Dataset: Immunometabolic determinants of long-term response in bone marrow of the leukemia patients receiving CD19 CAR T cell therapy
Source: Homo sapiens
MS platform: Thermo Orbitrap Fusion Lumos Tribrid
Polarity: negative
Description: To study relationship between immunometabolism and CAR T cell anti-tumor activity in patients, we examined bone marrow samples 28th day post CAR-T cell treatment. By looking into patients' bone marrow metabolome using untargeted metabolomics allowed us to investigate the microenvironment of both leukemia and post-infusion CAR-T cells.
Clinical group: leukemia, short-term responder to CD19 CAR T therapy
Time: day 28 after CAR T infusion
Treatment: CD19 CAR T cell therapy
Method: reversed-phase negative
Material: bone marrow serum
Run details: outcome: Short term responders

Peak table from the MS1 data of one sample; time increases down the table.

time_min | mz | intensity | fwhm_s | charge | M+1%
1.08 | 213.0178 | 2.6e5 | 3 | - | -
1.08 | 525.9046 | 2.4e5 | 2 | - | -
1.08 | 403.0368 | 2.3e5 | 3 | - | -
1.08 | 178.8585 | 2.3e5 | 5 | - | -
1.08 | 176.8610 | 2.2e5 | 4 | - | -
1.08 | 312.9374 | 2.2e5 | 4 | - | -
1.08 | 469.9431 | 2.1e5 | 2 | - | -
1.08 | 223.0461 | 2.1e5 | 2 | - | -
1.08 | 523.9073 | 2.0e5 | 2 | - | -
1.08 | 307.9155 | 2.0e5 | 3 | - | -
1.09 | 217.0477 | 1.0e6 | 4 | - | -
1.09 | 165.0407 | 8.7e5 | 4 | - | -
1.09 | 158.8470 | 8.4e5 | 6 | - | -
1.09 | 219.8667 | 7.4e5 | 4 | - | -
1.09 | 166.8335 | 4.7e5 | 5 | 1 | 16
1.09 | 253.0101 | 2.8e5 | 4 | - | -
1.09 | 366.0111 | 2.3e5 | 2 | - | -
1.10 | 203.7993 | 9.9e5 | 13 | - | -
1.10 | 307.1154 | 9.7e5 | 3 | 1 | 15
1.10 | 365.0740 | 6.7e5 | 3 | - | -
1.10 | 250.0937 | 5.7e5 | 3 | - | -
1.10 | 137.8921 | 4.5e5 | 9 | - | -
1.10 | 308.0525 | 3.8e5 | 3 | - | -
1.10 | 423.0331 | 2.5e5 | 3 | - | -
1.10 | 425.0301 | 2.0e5 | 2 | - | -
1.11 | 181.8390 | 1.1e6 | 13 | - | -
1.11 | 368.0600 | 4.7e5 | 3 | - | -
1.11 | 159.8791 | 4.2e5 | 10 | - | -
1.11 | 175.8499 | 2.4e5 | 10 | - | -
1.11 | 121.0446 | 2.4e5 | 7 | - | -
1.11 | 390.0422 | 2.2e5 | 3 | - | -
1.12 | 192.9895 | 9.7e5 | 4 | - | -
1.12 | 112.9858 | 8.2e5 | 4 | - | -
1.12 | 161.8761 | 2.8e5 | 10 | - | -
1.12 | 141.8684 | 2.5e5 | 13 | - | -
1.13 | 241.7586 | 1.2e6 | 11 | - | -
1.13 | 243.7557 | 8.0e5 | 10 | - | -
1.13 | 239.7611 | 6.3e5 | 11 | - | -
1.13 | 195.8202 | 5.6e5 | 5 | - | -
1.13 | 245.7529 | 2.6e5 | 11 | - | -
1.13 | 194.9868 | 2.4e5 | 4 | - | -
1.13 | 270.0628 | 2.4e5 | 3 | - | -
1.14 | 237.0153 | 3.9e5 | 4 | - | -
1.15 | 296.0872 | 8.9e5 | 3 | - | -
1.15 | 127.8706 | 6.6e5 | 6 | - | -
1.15 | 354.0460 | 3.8e5 | 3 | - | -
1.15 | 124.9917 | 2.8e5 | 5 | - | -
1.16 | 209.8089 | 7.4e5 | 9 | - | -
1.16 | 176.8372 | 7.3e5 | 10 | 1 | 10
1.16 | 207.8119 | 6.2e5 | 9 | - | -
1.16 | 211.8060 | 4.3e5 | 9 | - | -
1.16 | 154.9286 | 3.9e5 | 19 | - | -
1.16 | 173.8432 | 2.7e5 | 10 | - | -
1.16 | 135.8951 | 1.3e6 | 8 | 1 | 6
1.16 | 132.9006 | 5.3e5 | 4 | - | -
1.16 | 308.0996 | 2.9e5 | 5 | - | -
1.16 | 188.1047 | 2.5e5 | 3 | - | -
1.16 | 132.0306 | 2.4e5 | 4 | - | -
1.17 | 249.0153 | 7.1e5 | 3 | 1 | 9
1.17 | 197.7998 | 5.7e5 | 8 | 1 | 5
1.17 | 287.9269 | 4.3e5 | 2 | - | -
1.17 | 539.1400 | 4.1e5 | 5 | 1 | 24
1.17 | 162.9784 | 3.6e5 | 3 | - | -
1.17 | 105.0196 | 3.5e5 | 3 | - | -
1.17 | 347.0760 | 2.5e5 | 4 | - | -
1.17 | 289.9239 | 2.4e5 | 3 | - | -
1.17 | 260.9657 | 2.1e5 | 3 | - | -
1.18 | 207.0045 | 4.9e5 | 5 | 1 | 7
1.18 | 209.0670 | 3.6e5 | 4 | - | -
1.19 | 198.8398 | 1.2e6 | 4 | - | -
1.19 | 126.9053 | 4.6e5 | 4 | - | -
1.19 | 435.0456 | 3.7e5 | 4 | - | -
1.19 | 177.0410 | 3.2e5 | 5 | - | -
1.19 | 437.0429 | 2.2e5 | 4 | - | -
1.19 | 493.0042 | 2.1e5 | 3 | - | -
1.19 | 200.8367 | 1.9e5 | 4 | - | -
1.20 | 316.7081 | 2.6e5 | 9 | - | -
1.21 | 173.0936 | 4.8e5 | 3 | - | -
1.21 | 195.8036 | 4.7e5 | 8 | - | -
1.21 | 195.8015 | 4.4e5 | 11 | - | -
1.21 | 197.0230 | 3.7e5 | 3 | - | -
1.23 | 227.1043 | 6.5e5 | 3 | - | -
1.23 | 132.9006 | 4.6e5 | 3 | - | -
1.23 | 178.0645 | 3.0e5 | 2 | - | -
1.23 | 175.8402 | 2.2e5 | 9 | - | -
1.23 | 154.8988 | 2.2e5 | 19 | - | -
1.23 | 156.8662 | 2.0e5 | 12 | - | -
1.24 | 154.8692 | 3.2e5 | 12 | - | -
1.24 | 146.8671 | 2.2e5 | 9 | - | -
1.24 | 144.8701 | 2.1e5 | 9 | - | -
1.25 | 178.8792 | 9.3e5 | 12 | - | -
1.25 | 180.8762 | 6.7e5 | 13 | - | -
1.25 | 198.8397 | 5.9e5 | 2 | - | -
1.25 | 164.8397 | 4.6e5 | 9 | - | -
1.25 | 152.8804 | 3.8e5 | 8 | - | -
1.25 | 166.8362 | 2.8e5 | 8 | - | -
1.25 | 154.8771 | 2.3e5 | 11 | - | -
1.25 | 166.8550 | 2.1e5 | 8 | - | -
1.26 | 126.9053 | 7.9e5 | 3 | - | -
1.26 | 632.2062 | 6.3e5 | 3 | 1 | 26
